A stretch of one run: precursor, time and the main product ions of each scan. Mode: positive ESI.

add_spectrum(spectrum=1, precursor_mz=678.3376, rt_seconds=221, mz_array=np.array([325.1310, 353.1269, 183.1287, 211.1264, 258.0475, 326.1330, 326.1967, 354.1312, 229.1391, 116.0423, 450.1859, 184.1327, 70.0295, 240.0357, 212.1287, 327.2022]), intensity_array=np.array([100, 49, 48, 46, 23, 20, 18, 12, 10, 9, 7, 5, 5, 4, 4, 4]))

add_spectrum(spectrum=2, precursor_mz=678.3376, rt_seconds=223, mz_array=np.array([325.1309, 183.1285, 211.1264, 353.1273, 326.1351, 326.1976, 258.0489, 229.1383, 116.0432, 354.1286, 212.1290, 450.1848, 184.1329, 70.0299, 240.0371, 327.1995]), intensity_array=np.array([100, 54, 47, 47, 24, 22, 21, 11, 10, 9, 8, 6, 6, 6, 4, 4]))

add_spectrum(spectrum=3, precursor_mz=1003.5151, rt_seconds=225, mz_array=np.array([1003.5139, 986.4916, 969.4658, 987.4915, 985.5062, 970.4667, 968.4841, 967.4926, 988.4929, 227.0861, 951.4543, 726.4056, 156.1512, 314.1241, 413.2688, 950.4698, 971.4689, 278.0996, 312.2173, 709.3823, 941.4692, 589.3344, 952.4560, 576.3389, 975.5184, 279.0859, 397.1677, 958.4956]), intensity_array=np.array([100, 74, 44, 36, 27, 22, 21, 14, 12, 11, 9, 8, 7, 7, 7, 6, 6, 6, 6, 5, 5, 5, 5, 5, 5, 5, 4, 4]))

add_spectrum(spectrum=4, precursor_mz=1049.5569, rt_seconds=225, mz_array=np.array([1049.5566, 433.1873, 617.3657, 184.1860, 227.0857, 503.3223, 572.3406, 547.2311, 434.1864, 415.1777, 278.1003, 314.1256, 600.3385, 136.0492, 618.3698, 320.1141, 843.4645, 1032.5387, 826.4367, 521.2297, 710.2970, 849.3290, 643.2405, 417.1323, 521.7289, 573.3442, 601.3401, 397.1649]), intensity_array=np.array([100, 19, 8, 6, 5, 4, 4, 4, 4, 3, 3, 3, 3, 3, 3, 2, 2, 2, 2, 2, 2, 2, 2, 2, 1, 1, 1, 1]))

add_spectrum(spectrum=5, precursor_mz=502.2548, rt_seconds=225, mz_array=np.array([156.1516, 136.0494, 227.0862, 278.1027, 181.1378, 199.0895, 314.1242, 233.0768, 87.0230, 312.2166, 296.1118, 157.1546, 432.2028, 137.0529, 250.1030, 397.1620, 261.0737, 307.0780, 70.0297, 195.0571, 163.1268, 279.0987, 413.2693, 229.1374, 107.0191, 392.1479, 116.0420, 299.2206]), intensity_array=np.array([100, 94, 36, 19, 18, 18, 17, 15, 15, 14, 12, 12, 11, 11, 11, 11, 8, 8, 8, 8, 8, 7, 7, 7, 7, 7, 6, 6]))

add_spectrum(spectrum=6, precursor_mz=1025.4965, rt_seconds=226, mz_array=np.array([1025.4965, 521.2297, 521.7327, 1003.5146, 522.2319, 986.4924, 969.4650, 1004.5117, 997.4272, 967.4301, 987.4949, 968.4352]), intensity_array=np.array([100, 34, 17, 6, 6, 4, 3, 3, 2, 2, 2, 2]))

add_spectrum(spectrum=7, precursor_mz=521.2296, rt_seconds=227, mz_array=np.array([521.2289, 512.2239, 512.7249, 499.2170, 507.2312, 499.7178, 490.2103, 503.2181, 513.2242, 490.7109, 136.0502, 498.7204, 506.7241, 506.2249, 507.7321, 503.7177, 508.2350, 500.2184, 491.2108, 184.1853, 497.2187, 156.1519, 484.2132, 498.2254, 70.0295, 485.2156, 477.2106, 382.6711]), intensity_array=np.array([100, 16, 12, 11, 7, 6, 5, 5, 5, 4, 3, 3, 3, 3, 3, 3, 3, 3, 2, 2, 2, 2, 2, 2, 2, 2, 2, 2]))

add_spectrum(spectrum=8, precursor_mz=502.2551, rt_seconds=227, mz_array=np.array([136.0503, 156.1506, 227.0862, 199.0890, 181.1393, 70.0300, 412.2340, 296.1105, 129.0757, 314.1207, 119.0208, 278.1020, 116.0416, 279.0852, 229.1342, 415.1824, 87.0230, 250.1053, 212.0818, 233.0731, 120.0540, 182.0926, 477.1705, 398.1615, 107.0187, 414.1949, 244.1134, 157.1552]), intensity_array=np.array([100, 88, 32, 23, 19, 19, 19, 16, 13, 13, 12, 12, 12, 11, 11, 11, 11, 10, 10, 10, 10, 10, 9, 9, 9, 8, 8, 8]))

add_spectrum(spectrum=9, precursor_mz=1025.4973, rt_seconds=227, mz_array=np.array([1025.4996, 521.2275, 521.7308, 244.1144, 540.3195, 229.1357, 326.1927, 595.3192, 230.0978, 70.0294, 211.1264, 245.0992, 360.1819, 361.1883, 1023.5105, 182.0917, 171.0558, 263.1243, 344.1729, 967.4426, 215.1276, 969.4501, 648.3122, 120.0528, 189.0664, 544.2498, 136.0507, 473.2746]), intensity_array=np.array([100, 17, 10, 5, 5, 5, 4, 4, 4, 4, 4, 3, 3, 3, 3, 3, 3, 3, 3, 3, 3, 2, 2, 2, 2, 2, 2, 2]))

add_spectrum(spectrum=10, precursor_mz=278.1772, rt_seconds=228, mz_array=np.array([191.0656, 233.1161, 117.0417, 218.0915, 105.0400, 205.0823, 91.0223, 155.0620, 179.0641, 278.1770, 204.0742, 203.0668, 178.0567, 192.0716, 129.0432, 193.0807, 115.0257, 217.0837, 219.0948, 234.1192, 141.0448, 206.0864, 190.0574, 84.0474, 103.0243, 180.0676, 118.0456, 231.1010]), intensity_array=np.array([100, 74, 67, 67, 57, 54, 48, 40, 35, 34, 32, 31, 30, 25, 23, 16, 12, 12, 9, 9, 9, 8, 7, 6, 6, 5, 5, 5]))

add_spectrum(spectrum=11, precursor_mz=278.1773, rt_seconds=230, mz_array=np.array([191.0657, 233.1160, 218.0916, 117.0417, 105.0400, 205.0822, 91.0223, 155.0620, 278.1767, 179.0641, 204.0741, 203.0666, 178.0565, 192.0712, 129.0433, 193.0807, 115.0259, 217.0835, 234.1193, 141.0450, 219.0947, 206.0860, 190.0576, 84.0476, 118.0450, 103.0242, 180.0676, 153.0463]), intensity_array=np.array([100, 73, 69, 68, 55, 51, 47, 36, 36, 35, 32, 32, 30, 25, 24, 15, 14, 12, 9, 9, 9, 8, 7, 7, 6, 6, 4, 4]))

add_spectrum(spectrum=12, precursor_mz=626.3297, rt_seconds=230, mz_array=np.array([623.0323, 273.1212, 301.1173, 183.1283, 211.1261, 624.0330, 274.1242, 398.1748, 541.0063, 326.1966, 206.0380, 302.1195, 116.0424, 184.1314, 622.0279, 478.9885, 229.1391, 212.1287, 559.0157]), intensity_array=np.array([100, 61, 37, 34, 27, 25, 12, 12, 11, 9, 9, 8, 6, 5, 5, 5, 4, 4, 4]))

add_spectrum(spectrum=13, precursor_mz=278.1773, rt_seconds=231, mz_array=np.array([191.0657, 218.0916, 117.0419, 233.1165, 105.0401, 205.0825, 91.0222, 155.0623, 179.0644, 204.0740, 203.0671, 178.0566, 278.1773, 192.0718, 129.0432, 217.0833, 193.0797, 115.0255, 219.0944, 141.0445, 234.1197, 190.0579, 206.0860, 84.0477, 118.0448, 153.0462, 231.1008, 106.0442]), intensity_array=np.array([100, 71, 70, 61, 56, 55, 47, 36, 36, 35, 32, 29, 29, 26, 22, 14, 14, 13, 11, 10, 9, 8, 8, 8, 5, 5, 5, 4]))

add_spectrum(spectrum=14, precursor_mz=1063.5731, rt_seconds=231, mz_array=np.array([1063.5715, 433.1883, 631.3817, 198.2029, 227.0874, 517.3392, 586.3584, 314.1248, 415.1756, 434.1873, 547.2329, 278.1015, 614.3550, 136.0502, 632.3835, 320.1133, 1046.5533, 849.3254, 417.1354, 710.2985, 397.1673, 840.4537, 944.5148, 730.2662, 199.0883, 518.3412, 857.4800, 587.3604]), intensity_array=np.array([100, 16, 7, 6, 5, 4, 4, 4, 3, 3, 3, 3, 2, 2, 2, 2, 2, 2, 2, 1, 1, 1, 1, 1, 1, 1, 1, 1]))

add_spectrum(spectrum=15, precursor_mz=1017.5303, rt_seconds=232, mz_array=np.array([1017.5297, 1000.5062, 983.4824, 1001.5088, 999.5223, 984.4828, 982.5006, 981.5080, 1002.5099, 965.4683, 740.4199, 227.0847, 314.1257, 985.4821, 170.1690, 966.4728, 989.5419, 279.0847, 964.4778, 278.1005, 427.2856, 972.5128, 723.3948, 603.3475, 955.4841, 590.3569, 677.3887, 704.4028]), intensity_array=np.array([100, 69, 41, 36, 29, 22, 20, 15, 11, 11, 7, 7, 7, 7, 6, 6, 6, 6, 5, 5, 5, 5, 5, 4, 4, 4, 4, 4]))

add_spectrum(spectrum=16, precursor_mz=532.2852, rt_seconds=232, mz_array=np.array([529.2396, 198.2025, 529.7418, 528.7382, 136.0506, 530.2358, 227.0849, 189.0682, 520.2391, 207.0788, 120.0378, 507.2249, 171.0533, 199.2067, 199.0888, 278.1009, 433.1884, 517.3362, 520.7343, 415.1816, 320.1156, 229.1374, 530.7343, 70.0292, 519.7360, 170.1686, 342.2047, 275.0871]), intensity_array=np.array([100, 92, 46, 36, 32, 31, 29, 24, 22, 22, 20, 20, 16, 14, 13, 13, 12, 11, 10, 10, 9, 9, 9, 9, 9, 9, 8, 7]))

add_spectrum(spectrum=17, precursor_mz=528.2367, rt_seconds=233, mz_array=np.array([528.2374, 519.2332, 519.7319, 506.2234, 506.7236, 514.2396, 520.2322, 497.2184, 497.7168, 423.2079, 514.7408, 198.2030, 510.2241, 513.7321, 510.7240, 513.2316, 505.7335, 424.2113, 515.2416, 507.2292, 136.0500, 491.2157, 492.2273, 505.2350, 421.1934, 488.2185, 520.7335, 504.2276]), intensity_array=np.array([100, 16, 12, 10, 8, 6, 5, 5, 5, 5, 4, 4, 4, 3, 3, 2, 2, 2, 2, 2, 2, 2, 2, 2, 2, 2, 1, 1]))

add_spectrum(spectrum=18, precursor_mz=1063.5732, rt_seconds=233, mz_array=np.array([1063.5728, 433.1877, 227.0871, 631.3784, 198.2033, 434.1890, 528.2398, 517.3374, 415.1758, 136.0513, 586.3601, 614.3625, 528.7380, 587.3579, 710.3015, 1055.4869, 1061.4899, 314.1255, 547.2368, 346.2272, 278.1033, 417.1392, 944.5149, 632.3781, 857.4811, 215.1242, 320.1151, 643.2452]), intensity_array=np.array([100, 19, 8, 7, 7, 5, 5, 4, 4, 4, 3, 3, 3, 3, 3, 3, 2, 2, 2, 2, 2, 2, 2, 2, 2, 2, 2, 2]))

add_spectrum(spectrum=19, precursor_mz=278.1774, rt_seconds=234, mz_array=np.array([191.0658, 233.1171, 218.0910, 117.0418, 105.0392, 91.0220, 205.0818, 155.0627, 278.1768, 179.0631, 178.0569, 192.0713, 204.0742, 129.0437, 203.0672, 193.0793, 115.0260, 141.0438, 219.0969, 217.0835, 106.0459, 206.0829, 234.1191, 153.0466, 148.9876, 128.0361, 130.9749, 206.0172]), intensity_array=np.array([100, 64, 62, 61, 59, 48, 46, 39, 33, 30, 23, 23, 22, 22, 20, 17, 16, 13, 13, 8, 7, 6, 5, 5, 5, 5, 5, 4]))

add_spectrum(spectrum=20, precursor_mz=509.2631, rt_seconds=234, mz_array=np.array([136.0502, 170.1680, 227.0855, 70.0305, 199.0876, 296.1096, 314.1236, 195.1548, 250.1030, 278.0986, 326.2322, 397.1669, 171.1725, 261.0722, 307.0822, 432.2061, 415.1732, 212.1818, 379.1546, 234.0792, 263.1254, 396.1816, 137.0535, 330.0947, 107.0187, 120.0536, 382.2622, 177.1446]), intensity_array=np.array([100, 92, 34, 22, 16, 15, 14, 14, 14, 13, 13, 10, 10, 10, 8, 8, 8, 7, 7, 7, 7, 7, 7, 7, 6, 6, 6, 6]))

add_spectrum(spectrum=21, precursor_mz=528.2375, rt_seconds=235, mz_array=np.array([528.2366, 519.2310, 519.7327, 506.2246, 423.2091, 506.7244, 514.2376, 520.2317, 514.7369, 497.2197, 497.7188, 513.2310, 505.7301, 136.0506, 424.2120, 505.2329, 510.7218, 510.2199, 513.7299, 170.1682, 271.1280, 507.2285, 421.1927, 245.0979, 491.7203, 504.7263, 515.2411, 492.7273]), intensity_array=np.array([100, 19, 14, 9, 8, 6, 6, 5, 5, 5, 4, 4, 3, 3, 2, 2, 2, 2, 2, 2, 2, 2, 2, 2, 1, 1, 1, 1]))

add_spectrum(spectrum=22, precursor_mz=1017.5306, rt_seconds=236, mz_array=np.array([1017.5291, 1000.5056, 983.4832, 1001.5120, 984.4814, 982.4998, 999.5200, 981.5103, 227.0865, 1002.5119, 965.4700, 314.1229, 740.4168, 278.1008, 170.1675, 966.4766, 985.4828, 603.3492, 427.2862, 964.4843, 296.1125, 989.5363, 326.2327, 379.1530, 703.2604, 397.1653, 955.4874, 199.0885]), intensity_array=np.array([100, 80, 47, 40, 25, 25, 25, 19, 15, 14, 11, 11, 10, 9, 9, 9, 8, 8, 7, 7, 7, 6, 6, 6, 6, 6, 5, 5]))

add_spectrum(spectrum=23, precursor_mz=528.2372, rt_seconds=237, mz_array=np.array([528.2366, 519.2300, 519.7307, 506.2220, 514.2379, 423.2084, 506.7241, 520.2296, 497.2172, 425.2279, 136.0499, 513.2343, 229.1390, 510.7298, 507.2278, 505.7290, 235.1146, 513.7322, 198.2047, 497.7196, 424.2100, 488.2157, 514.7388, 130.9736, 491.2161, 510.2225, 498.7157, 143.0583]), intensity_array=np.array([100, 16, 13, 10, 8, 8, 7, 7, 6, 5, 5, 4, 4, 4, 4, 4, 3, 3, 3, 3, 3, 3, 3, 3, 2, 2, 2, 2]))

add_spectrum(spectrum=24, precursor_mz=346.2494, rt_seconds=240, mz_array=np.array([120.0381, 102.0250, 106.0195, 135.0900, 74.0251, 310.2289, 130.9763, 109.0724, 155.0588, 121.0736, 264.2187, 83.0510, 95.0542, 84.0109, 191.0678, 97.0699, 121.0396, 169.0773, 97.0335, 328.2415, 136.0350, 123.0900, 273.1288, 191.1570, 107.0558, 145.0780, 93.0373, 88.0044]), intensity_array=np.array([100, 64, 63, 23, 20, 17, 15, 14, 14, 11, 11, 10, 10, 10, 9, 9, 9, 8, 8, 8, 7, 7, 7, 7, 6, 6, 6, 5]))

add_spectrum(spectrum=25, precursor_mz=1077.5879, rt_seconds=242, mz_array=np.array([1077.5905, 433.1888, 645.3973, 212.2203, 227.0864, 434.1676, 600.3753, 314.1257, 628.3696, 531.3507, 415.1756, 1060.5669, 541.2449, 136.0491, 547.2291, 199.0882, 278.1013, 541.7422, 320.1127, 646.3943, 1075.6090, 854.4680, 1059.5708, 643.2334, 528.7397, 528.2411, 958.5261, 871.5098]), intensity_array=np.array([100, 21, 7, 7, 7, 4, 4, 4, 4, 4, 3, 3, 3, 3, 3, 3, 3, 3, 3, 3, 2, 2, 2, 2, 2, 2, 2, 2]))

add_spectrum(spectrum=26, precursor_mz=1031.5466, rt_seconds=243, mz_array=np.array([1031.5468, 1014.5242, 997.4983, 1015.5257, 1013.5356, 998.4991, 996.5143, 995.5262, 1016.5281, 979.4859, 227.0868, 999.4995, 314.1235, 754.4366, 184.1857, 441.3027, 278.1011, 978.5007, 279.0844, 1003.5485, 980.4863, 986.5313, 617.3658, 296.1115, 969.5004, 340.2513, 397.1651, 737.4109]), intensity_array=np.array([100, 73, 46, 37, 27, 22, 20, 16, 13, 9, 8, 7, 6, 6, 6, 6, 6, 5, 5, 5, 5, 5, 4, 4, 4, 4, 4, 4]))

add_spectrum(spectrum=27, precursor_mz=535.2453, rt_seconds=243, mz_array=np.array([535.2452, 526.2405, 526.7402, 513.2332, 513.7339, 527.2399, 521.2469, 504.2279, 521.7487, 520.2379, 517.2355, 520.7387, 514.2362, 504.7221, 517.7346, 527.7429, 184.1851, 522.2481, 512.7390, 512.2411, 136.0496, 506.2378, 499.2323, 498.2266, 511.2348, 518.2264, 505.2335, 511.7345]), intensity_array=np.array([100, 13, 12, 10, 8, 6, 5, 5, 4, 4, 3, 2, 2, 2, 2, 2, 2, 2, 2, 1, 1, 1, 1, 1, 1, 1, 1, 1]))

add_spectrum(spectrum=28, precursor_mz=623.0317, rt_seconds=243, mz_array=np.array([540.0043, 623.0316, 477.9850, 558.0148, 475.9897, 393.9636, 455.9833, 413.9706, 415.9664, 331.9445, 541.0060, 351.9516, 457.9801, 289.9309, 395.9604, 329.9491, 353.9446, 125.9638, 311.9354]), intensity_array=np.array([100, 97, 41, 32, 25, 23, 18, 14, 13, 10, 10, 8, 7, 7, 5, 5, 4, 4, 4]))

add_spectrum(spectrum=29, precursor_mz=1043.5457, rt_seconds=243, mz_array=np.array([1043.5466, 1026.5234, 535.2463, 1009.4943, 1027.5260, 1025.5365, 1010.4957, 1008.5123, 227.0854, 1028.5333, 1007.5254, 535.7447, 1031.5463, 278.0996, 766.4366, 991.4896, 1014.5145, 1011.5051, 314.1256, 1032.5477, 992.4836, 1039.5172, 990.4932, 1029.5334, 1040.5182, 998.5139, 528.2443, 1013.5272]), intensity_array=np.array([100, 73, 57, 49, 44, 30, 27, 24, 21, 20, 20, 17, 15, 13, 12, 12, 11, 9, 9, 8, 8, 8, 8, 8, 8, 7, 7, 7]))

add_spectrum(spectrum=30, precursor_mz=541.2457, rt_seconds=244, mz_array=np.array([541.2458, 538.2465, 423.2077, 534.2235, 534.7245, 519.2290, 136.0502, 525.7192, 532.2383, 497.2327, 533.2364, 506.7400, 212.2178, 538.7525, 184.1860, 506.2336, 528.2452, 529.2443, 227.0836, 497.7297, 424.2088, 539.2426, 507.2333, 527.2449, 532.7412, 488.2239, 510.7284, 107.0188]), intensity_array=np.array([100, 25, 22, 21, 19, 17, 16, 16, 15, 14, 13, 13, 12, 11, 11, 11, 11, 10, 10, 10, 10, 10, 9, 9, 9, 8, 8, 8]))

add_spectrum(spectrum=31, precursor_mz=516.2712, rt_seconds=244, mz_array=np.array([184.1859, 136.0503, 227.0864, 278.1011, 199.0887, 209.1724, 185.1891, 233.0766, 397.1662, 314.1244, 250.1044, 296.1127, 415.1785, 414.1940, 137.0533, 340.2499, 70.0299, 87.0226, 261.0741, 432.2050, 379.1547, 327.2547, 503.3203, 396.1814, 307.0818, 396.2797, 279.0883, 366.1226]), intensity_array=np.array([100, 95, 32, 19, 17, 17, 16, 14, 14, 14, 14, 13, 10, 9, 8, 8, 8, 8, 8, 8, 7, 7, 6, 6, 6, 6, 5, 5]))

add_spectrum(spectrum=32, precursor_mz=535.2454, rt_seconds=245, mz_array=np.array([535.2455, 526.2399, 526.7402, 513.2330, 521.2476, 513.7336, 527.2421, 504.2278, 520.2396, 521.7483, 504.7282, 198.2019, 520.7401, 517.7335, 517.2355, 514.2354, 512.7377, 512.2396, 522.2474, 499.2343, 184.1851, 136.0501, 505.2285, 527.7428, 498.2284, 506.2364, 518.2341, 511.2369]), intensity_array=np.array([100, 15, 13, 10, 7, 7, 5, 5, 4, 4, 3, 3, 3, 3, 2, 2, 2, 2, 2, 1, 1, 1, 1, 1, 1, 1, 1, 1]))

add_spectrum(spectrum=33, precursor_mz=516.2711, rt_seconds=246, mz_array=np.array([184.1859, 136.0500, 227.0863, 278.1006, 199.0887, 209.1724, 185.1893, 233.0760, 250.1037, 296.1120, 314.1235, 397.1670, 137.0537, 87.0230, 261.0731, 415.1778, 340.2510, 70.0301, 307.0812, 379.1550, 414.1925, 327.2536, 195.0571, 279.0880, 392.1496, 366.1211, 432.2042, 396.2799]), intensity_array=np.array([100, 93, 31, 20, 20, 17, 17, 16, 16, 15, 14, 13, 10, 9, 9, 8, 8, 8, 8, 7, 7, 7, 7, 6, 6, 6, 6, 6]))

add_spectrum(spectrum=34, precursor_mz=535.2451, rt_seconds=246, mz_array=np.array([535.2449, 526.2402, 526.7402, 513.2330, 513.7341, 521.2475, 527.2397, 504.2287, 198.2024, 521.7476, 520.2407, 517.2327, 504.7264, 512.7408, 520.7418, 517.7346, 514.2350, 512.2434, 505.2269, 184.1849, 511.2358, 499.2336, 527.7393, 498.2273, 136.0495, 306.0804, 518.2328, 275.0882]), intensity_array=np.array([100, 18, 13, 12, 7, 7, 5, 5, 4, 4, 4, 3, 3, 3, 3, 2, 2, 2, 2, 2, 2, 1, 1, 1, 1, 1, 1, 1]))

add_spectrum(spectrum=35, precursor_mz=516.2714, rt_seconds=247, mz_array=np.array([184.1855, 136.0500, 227.0864, 199.0886, 314.1251, 209.1719, 185.1895, 233.0762, 278.1010, 250.1031, 87.0227, 397.1667, 137.0531, 261.0728, 296.1131, 415.1784, 307.0811, 340.2502, 70.0297, 379.1533, 432.2007, 414.1916, 195.0577, 285.2415, 279.0878, 327.2561, 74.0252, 171.0545]), intensity_array=np.array([100, 95, 26, 18, 17, 17, 17, 15, 15, 15, 14, 13, 13, 10, 10, 10, 8, 8, 7, 7, 7, 7, 6, 6, 6, 6, 5, 5]))

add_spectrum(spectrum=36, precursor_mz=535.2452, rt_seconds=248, mz_array=np.array([535.2454, 526.2399, 526.7407, 513.2327, 521.2465, 513.7327, 527.2410, 504.2264, 504.7277, 521.7493, 520.2389, 198.2032, 517.2352, 520.7408, 517.7330, 512.7401, 514.2330, 512.2428, 499.2330, 505.2283, 184.1860, 522.2486, 136.0501, 527.7411, 518.2341, 511.2362, 495.7183, 498.2339]), intensity_array=np.array([100, 16, 14, 10, 7, 7, 6, 5, 4, 4, 4, 3, 3, 3, 3, 3, 2, 2, 2, 2, 2, 2, 2, 1, 1, 1, 1, 1]))

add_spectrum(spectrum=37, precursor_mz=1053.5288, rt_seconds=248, mz_array=np.array([1053.5286, 535.2452, 535.7475, 536.2483, 1031.5471, 1014.5225, 1032.5464, 1025.4659, 997.4926, 536.7496, 1015.5225, 995.4583, 996.4639, 1026.4712, 1051.0214]), intensity_array=np.array([100, 48, 27, 8, 7, 5, 5, 5, 3, 3, 2, 2, 2, 2, 2]))

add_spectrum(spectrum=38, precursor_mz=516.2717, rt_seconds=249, mz_array=np.array([136.0503, 184.1855, 227.0862, 198.2022, 278.0996, 199.0890, 233.0760, 185.1904, 209.1719, 296.1118, 314.1240, 250.1029, 261.0741, 137.0556, 397.1657, 70.0293, 87.0215, 415.1776, 340.2510, 379.1528, 107.0193, 327.2537, 188.0858, 213.0682, 307.0783, 116.0425, 191.0637, 366.1212]), intensity_array=np.array([100, 70, 32, 21, 18, 17, 15, 15, 14, 13, 12, 10, 10, 9, 8, 8, 8, 7, 7, 7, 7, 7, 6, 6, 6, 6, 6, 6]))

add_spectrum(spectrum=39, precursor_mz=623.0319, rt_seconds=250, mz_array=np.array([540.0043, 623.0316, 477.9860, 558.0149, 393.9639, 475.9901, 455.9832, 415.9659, 331.9437, 413.9703, 541.0074, 351.9511, 289.9316, 457.9790, 353.9482, 269.9237, 373.9576]), intensity_array=np.array([100, 94, 38, 32, 21, 21, 18, 16, 14, 13, 10, 9, 9, 7, 6, 4, 4]))

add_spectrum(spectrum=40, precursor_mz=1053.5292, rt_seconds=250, mz_array=np.array([1053.5292, 535.2437, 535.7466, 542.2525, 536.2488, 542.7548, 1031.5525, 1014.5284, 997.4999, 1032.5580, 543.2559, 1025.4734, 1015.5250, 279.0845, 536.7495, 1045.5551, 1013.5458, 998.4934, 1026.4717, 995.4550, 1016.5122, 1028.5740, 1009.5107, 550.2559, 182.0935, 526.2369, 1028.5293]), intensity_array=np.array([100, 24, 17, 10, 6, 5, 5, 4, 4, 4, 3, 2, 2, 2, 2, 2, 1, 1, 1, 1, 1, 1, 1, 1, 1, 1, 1]))

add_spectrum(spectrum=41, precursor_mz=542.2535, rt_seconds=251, mz_array=np.array([542.2527, 533.2479, 533.7477, 520.2400, 528.2550, 520.7420, 534.2474, 528.7571, 511.2352, 527.2478, 511.7351, 524.2419, 524.7421, 519.7441, 521.2443, 527.7477, 529.2575, 513.2454, 506.2387, 518.2397, 198.2028, 512.2333, 484.7382, 423.2080, 534.7479, 505.2361, 403.6973, 519.2504]), intensity_array=np.array([100, 14, 11, 9, 6, 6, 5, 4, 3, 3, 3, 2, 2, 2, 2, 2, 1, 1, 1, 1, 1, 1, 1, 1, 1, 1, 1, 1]))

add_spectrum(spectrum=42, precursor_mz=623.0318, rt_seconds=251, mz_array=np.array([540.0044, 623.0314, 477.9858, 558.0150, 475.9895, 393.9636, 455.9824, 415.9665, 413.9704, 331.9448, 541.0054, 351.9510, 457.9781, 289.9311, 329.9502]), intensity_array=np.array([100, 89, 37, 32, 24, 19, 18, 14, 14, 12, 10, 7, 7, 6, 4]))

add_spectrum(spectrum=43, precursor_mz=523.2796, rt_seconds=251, mz_array=np.array([198.2028, 136.0502, 227.0857, 199.2057, 278.0998, 199.0889, 314.1248, 233.0760, 296.1116, 250.1038, 397.1670, 137.0538, 354.2665, 415.1788, 261.0734, 87.0223, 414.1943, 70.0297, 432.2037, 307.0828, 223.1898, 379.1550, 396.1811, 517.3378, 279.0904, 455.3173, 341.2702, 161.0694]), intensity_array=np.array([100, 87, 27, 17, 16, 15, 14, 13, 13, 12, 11, 10, 8, 7, 7, 7, 7, 6, 6, 6, 6, 6, 6, 6, 5, 5, 5, 5]))

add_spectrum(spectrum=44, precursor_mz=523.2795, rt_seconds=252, mz_array=np.array([198.2027, 136.0502, 227.0860, 278.1008, 199.2060, 199.0886, 250.1036, 296.1120, 314.1236, 233.0759, 397.1665, 87.0227, 137.0539, 261.0728, 415.1784, 432.2038, 354.2689, 223.1890, 70.0295, 414.1938, 307.0826, 341.2707, 379.1545, 279.0866, 299.2577, 392.1508, 337.2388, 161.0686]), intensity_array=np.array([100, 83, 28, 19, 17, 15, 14, 13, 13, 13, 10, 9, 9, 8, 8, 8, 7, 7, 7, 7, 7, 7, 6, 6, 5, 5, 5, 4]))

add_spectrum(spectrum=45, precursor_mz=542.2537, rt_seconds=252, mz_array=np.array([542.2534, 533.2477, 533.7489, 520.2413, 528.2547, 520.7410, 534.2476, 511.2347, 528.7597, 527.2495, 511.7356, 524.7414, 519.7454, 524.2437, 527.7490, 521.2440, 506.2423, 198.2024, 519.2461, 534.7507, 505.2364, 512.2385, 518.2457, 529.2551, 513.2407, 518.7446, 403.6965, 306.0791]), intensity_array=np.array([100, 15, 12, 10, 6, 6, 5, 4, 4, 4, 3, 3, 2, 2, 2, 2, 2, 2, 1, 1, 1, 1, 1, 1, 1, 1, 1, 1]))

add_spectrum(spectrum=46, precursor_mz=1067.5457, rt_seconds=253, mz_array=np.array([1067.5449, 542.2544, 542.7560, 1045.5635, 543.2568, 1028.5394, 1046.5664, 1039.4827, 1029.5402, 1011.5140, 1065.0356, 543.7580, 1040.4856, 1064.5383, 1009.4736, 1047.5717, 1065.5356, 1010.5264, 1027.5509]), intensity_array=np.array([100, 45, 26, 9, 9, 6, 6, 4, 3, 3, 3, 3, 2, 2, 2, 2, 2, 2, 2]))

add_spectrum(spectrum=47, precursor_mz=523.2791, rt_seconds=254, mz_array=np.array([198.2026, 136.0500, 227.0860, 278.1002, 199.0889, 250.1042, 199.2062, 314.1234, 233.0762, 296.1133, 397.1666, 87.0228, 261.0731, 137.0532, 415.1769, 223.1884, 432.2027, 354.2673, 414.1918, 379.1546, 307.0820, 70.0295, 341.2712, 375.1233, 279.0923, 392.1483, 366.1224, 309.2426]), intensity_array=np.array([100, 89, 30, 21, 17, 16, 16, 15, 14, 12, 12, 11, 9, 9, 8, 8, 8, 8, 7, 7, 7, 7, 6, 5, 5, 5, 5, 5]))

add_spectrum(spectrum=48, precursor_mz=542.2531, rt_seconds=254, mz_array=np.array([542.2532, 533.2479, 533.7488, 520.2409, 528.2556, 520.7417, 534.2485, 511.2346, 528.7562, 527.2477, 511.7351, 527.7481, 524.2419, 521.2422, 524.7399, 534.7471, 519.7439, 519.2493, 198.2034, 506.2419, 525.2405, 513.2437, 529.2584, 512.2375, 506.7457, 484.7388, 518.2413, 425.7013]), intensity_array=np.array([100, 14, 11, 8, 6, 5, 5, 4, 3, 3, 3, 3, 3, 2, 2, 2, 2, 1, 1, 1, 1, 1, 1, 1, 1, 1, 1, 1]))

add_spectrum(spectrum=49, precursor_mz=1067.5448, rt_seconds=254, mz_array=np.array([1067.5447, 542.2537, 542.7557, 1045.5641, 543.2566, 1028.5402, 1046.5652, 1039.4832, 1029.5454, 1011.5149, 543.7590, 1040.4889, 1065.0385, 1065.5347, 1027.5569, 1047.5702, 1009.4709, 1064.5372, 1012.5141, 1010.5256]), intensity_array=np.array([100, 46, 26, 10, 9, 6, 5, 4, 4, 3, 3, 3, 2, 2, 2, 2, 2, 2, 2, 2]))

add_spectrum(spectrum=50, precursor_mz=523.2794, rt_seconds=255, mz_array=np.array([198.2026, 136.0501, 227.0862, 278.1006, 199.0886, 199.2061, 250.1032, 314.1239, 296.1120, 233.0757, 87.0230, 223.1889, 397.1662, 415.1760, 432.2008, 261.0735, 137.0532, 354.2660, 414.1924, 279.0871, 307.0809, 379.1541, 70.0296, 341.2713, 375.1247, 517.3384, 299.2583, 396.1823]), intensity_array=np.array([100, 85, 25, 19, 17, 17, 15, 13, 13, 13, 11, 10, 10, 8, 8, 8, 7, 7, 7, 6, 6, 6, 6, 6, 5, 5, 5, 5]))

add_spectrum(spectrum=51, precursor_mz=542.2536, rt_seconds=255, mz_array=np.array([542.2534, 533.2484, 533.7482, 520.2407, 528.2539, 520.7416, 534.2481, 528.7565, 511.2339, 527.2487, 511.7348, 524.2437, 527.7491, 524.7405, 521.2427, 519.2478, 519.7468, 506.2403, 534.7480, 505.2366, 512.2347, 198.2032, 529.2563, 525.2419, 502.2315, 518.2440, 484.7383, 513.2429]), intensity_array=np.array([100, 15, 11, 10, 6, 6, 5, 4, 4, 3, 3, 3, 3, 2, 2, 2, 2, 2, 1, 1, 1, 1, 1, 1, 1, 1, 1, 1]))

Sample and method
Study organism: Skin microbe isolates
Mass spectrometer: impact HD
Setting: human skin isolate
Medium: TSB
Material: culture extract of skin isolate
Extract: SPE HLB, 100% MeOH elution
Project: Human Skin Microbiome Isolates
